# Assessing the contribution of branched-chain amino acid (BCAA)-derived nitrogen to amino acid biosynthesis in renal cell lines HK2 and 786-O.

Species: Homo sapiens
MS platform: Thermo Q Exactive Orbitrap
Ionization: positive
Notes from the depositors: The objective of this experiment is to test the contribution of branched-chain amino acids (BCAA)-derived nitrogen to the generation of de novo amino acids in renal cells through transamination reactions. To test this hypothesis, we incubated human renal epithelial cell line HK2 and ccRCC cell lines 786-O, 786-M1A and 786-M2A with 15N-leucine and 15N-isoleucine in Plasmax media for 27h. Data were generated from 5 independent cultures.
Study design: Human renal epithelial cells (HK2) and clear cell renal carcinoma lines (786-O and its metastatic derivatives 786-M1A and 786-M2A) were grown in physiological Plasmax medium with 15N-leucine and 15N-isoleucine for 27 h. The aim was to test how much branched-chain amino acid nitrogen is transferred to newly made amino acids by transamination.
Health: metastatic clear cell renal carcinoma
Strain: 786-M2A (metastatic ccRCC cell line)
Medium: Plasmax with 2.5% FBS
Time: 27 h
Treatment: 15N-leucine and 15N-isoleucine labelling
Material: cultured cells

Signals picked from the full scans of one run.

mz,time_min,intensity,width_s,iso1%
84.044,7.86,1.2e6,6,6
166.053,7.86,1.1e6,18,8
188.035,7.88,1.5e5,16,-
268.153,7.88,9.5e4,50,-
129.077,7.90,1.1e5,77,-
188.211,7.90,9.0e4,27,-
149.026,7.90,8.9e4,19,-
177.054,7.92,2.3e5,109,-
130.086,7.92,2.3e5,109,-
316.283,7.92,2.2e5,111,-
117.091,7.92,8.7e4,27,-
140.010,7.94,3.5e5,110,-
346.030,7.94,2.3e5,114,-
343.232,7.94,1.5e5,20,-
419.314,7.94,9.2e4,43,-
272.133,7.94,8.8e4,19,-
117.067,7.96,5.9e5,13,-
280.164,7.96,2.3e5,106,-
199.082,7.96,1.0e5,14,-
277.088,7.98,1.0e6,22,10
172.109,7.98,8.5e4,18,-
148.096,8.01,2.3e5,34,-
97.039,8.01,1.2e5,104,-
128.143,8.03,1.0e5,105,-
462.145,8.05,1.1e5,95,-
344.227,8.05,9.9e4,51,-
269.038,8.07,2.5e5,20,-
139.111,8.07,8.3e4,11,-
175.107,8.09,1.1e6,20,8
291.021,8.09,1.4e5,20,-
197.089,8.11,2.0e5,20,-
333.188,8.11,9.0e4,100,-
98.984,8.13,6.5e5,34,-
250.987,8.13,1.7e5,57,-
215.163,8.13,1.0e5,73,-
223.096,8.15,1.2e5,107,-
199.180,8.15,1.1e5,83,-
84.044,8.18,1.1e6,20,-
156.138,8.20,3.5e5,139,-
247.165,8.20,1.5e5,83,-
274.186,8.20,8.8e4,29,-
261.241,8.20,8.5e4,47,-
288.224,8.22,4.2e5,123,-
151.032,8.22,1.6e5,117,-
127.086,8.22,1.6e5,111,-
215.023,8.24,1.0e5,86,-
164.136,8.24,9.1e4,79,-
217.106,8.28,5.2e5,134,-
309.202,8.28,3.6e5,59,-
242.157,8.28,1.5e5,104,-
170.117,8.28,1.5e5,111,-
413.264,8.28,1.2e5,67,-
228.268,8.30,1.2e5,53,-
162.091,8.30,1.1e5,15,-
84.044,8.37,1.1e6,13,-
344.090,8.37,2.2e5,18,-
117.065,8.37,1.4e5,29,-
236.112,8.37,1.3e5,109,-
98.984,8.39,6.5e5,17,-
332.998,8.39,3.1e5,115,-
180.086,8.39,1.3e5,21,-
348.989,8.39,1.0e5,40,-
263.073,8.47,4.3e5,39,-
274.909,8.49,1.5e5,33,-
187.998,8.49,9.7e4,81,-
162.105,8.49,9.4e4,10,-
234.917,8.52,3.5e5,33,-
277.198,8.52,1.2e5,104,-
240.107,8.52,1.2e5,21,-
316.187,8.52,1.2e5,64,-
350.986,8.52,1.0e5,42,-
304.211,8.52,8.9e4,60,-
168.945,8.54,1.6e5,35,-
202.921,8.54,1.1e5,31,-
144.927,8.54,9.9e4,32,-
189.073,8.54,9.2e4,68,-
112.120,8.56,1.3e5,100,-
88.050,8.56,9.5e4,75,-
163.053,8.63,1.1e5,74,-
112.069,8.63,1.0e5,112,-
150.037,8.63,1.0e5,57,-
147.983,8.65,2.1e5,77,-
244.078,8.69,3.4e5,28,-
335.156,8.69,2.3e5,93,-
338.265,8.69,1.1e5,68,-
309.985,8.69,9.8e4,8,-
203.052,8.71,1.2e6,30,-
310.234,8.71,3.5e5,83,22
364.341,8.71,1.4e5,88,-
269.993,8.71,1.2e5,13,-
98.984,8.73,6.4e5,15,-
86.060,8.73,5.8e5,86,-
134.081,8.73,1.6e5,41,-
237.195,8.73,1.4e5,60,-
323.158,8.73,8.6e4,30,-
120.060,8.75,1.4e5,10,-
164.029,8.77,6.1e5,12,-
136.061,8.77,2.9e5,111,-
305.068,8.77,2.3e5,8,-
139.050,8.77,1.5e5,58,-
120.069,8.77,1.5e5,17,-
146.081,8.77,1.5e5,28,-
234.087,8.77,1.1e5,14,-
154.086,8.77,1.0e5,27,-
246.133,8.77,8.5e4,55,-
88.075,8.80,6.0e5,10,-
375.116,8.80,3.1e5,13,-
274.091,8.80,2.2e5,22,-
120.079,8.80,1.6e5,8,-
406.130,8.82,5.4e5,32,-
311.025,8.82,2.9e5,7,-
120.070,8.82,2.2e5,18,-
115.094,8.82,2.0e5,101,-
358.196,8.82,1.9e5,13,-
94.065,8.82,1.7e5,111,-
234.088,8.82,1.7e5,32,-
289.255,8.82,1.6e5,106,-
446.065,8.82,1.5e5,18,-
251.175,8.82,1.4e5,88,-
141.090,8.82,1.0e5,13,-
237.169,8.82,1.0e5,50,-
141.138,8.84,2.7e5,36,-
233.062,8.84,2.7e5,16,-
386.124,8.84,2.6e5,17,-
292.101,8.84,1.5e5,21,-
448.062,8.84,1.4e5,17,-
458.021,8.84,1.4e5,5,-
145.979,8.84,1.1e5,14,-
283.164,8.84,1.1e5,75,-
332.094,8.84,8.6e4,10,-
275.102,8.86,8.4e5,33,12
385.127,8.86,8.2e5,21,-
193.094,8.86,6.0e5,37,-
122.069,8.86,2.1e5,18,-
143.081,8.86,1.5e5,39,-
211.012,8.86,1.5e5,28,-
144.992,8.86,1.2e5,33,-
245.149,8.86,1.2e5,91,-
610.974,8.86,1.1e5,10,-
254.993,8.86,1.0e5,110,-
97.076,8.86,9.8e4,10,-
445.163,8.88,9.3e5,31,21
212.127,8.88,2.4e5,24,-
463.977,8.88,1.9e5,6,-
538.161,8.88,1.7e5,78,-
407.134,8.88,9.1e4,13,-
528.068,8.88,8.7e4,8,-
381.072,8.90,7.8e5,24,-
310.112,8.90,4.0e5,18,15
212.086,8.90,3.8e5,33,-
161.091,8.90,2.7e5,19,-
212.060,8.90,1.7e5,8,-
126.005,8.90,1.2e5,12,-
226.106,8.90,9.2e4,15,-
234.037,8.90,9.1e4,5,-
88.075,8.92,6.3e5,10,-
126.016,8.92,3.5e5,12,-
213.093,8.92,3.4e5,42,-
117.067,8.92,2.9e5,5,-
149.117,8.92,2.7e5,110,-
294.999,8.92,2.4e5,27,-
191.163,8.92,2.3e5,114,-
204.122,8.92,1.6e5,8,-
252.048,8.92,1.5e5,31,-
596.214,8.92,1.4e5,18,-
121.062,8.92,1.3e5,22,-
145.097,8.92,1.3e5,21,-
87.044,8.92,1.3e5,46,-
200.200,8.92,1.3e5,6,-
151.111,8.92,1.2e5,12,-
117.073,8.92,1.2e5,10,-
120.051,8.92,1.0e5,8,-
112.050,8.92,9.2e4,24,-
120.071,8.92,9.1e4,10,-
168.068,8.92,9.1e4,19,-
288.252,8.95,8.4e5,135,-
125.071,8.95,3.0e5,119,-
100.075,8.95,2.8e5,118,-
245.079,8.95,2.4e5,12,-
545.028,8.95,2.0e5,22,-
248.112,8.95,1.7e5,20,-
423.181,8.95,1.5e5,19,-
126.037,8.95,1.3e5,12,-
172.132,8.95,1.2e5,105,-
245.112,8.95,9.7e4,21,-
331.152,8.95,9.4e4,10,-
98.984,8.97,6.2e5,14,-
126.026,8.97,3.5e5,18,-
229.118,8.97,2.9e5,46,-
126.025,8.97,2.5e5,15,-
169.044,8.97,2.2e5,18,-
322.153,8.97,2.1e5,33,-
251.053,8.97,1.4e5,24,-
273.017,8.97,1.3e5,22,-
155.117,8.97,1.0e5,100,-
126.060,8.97,9.2e4,17,-
495.108,8.97,9.1e4,12,-
484.104,8.99,6.7e5,14,20
212.084,8.99,4.6e5,37,-
570.177,8.99,2.5e5,17,-
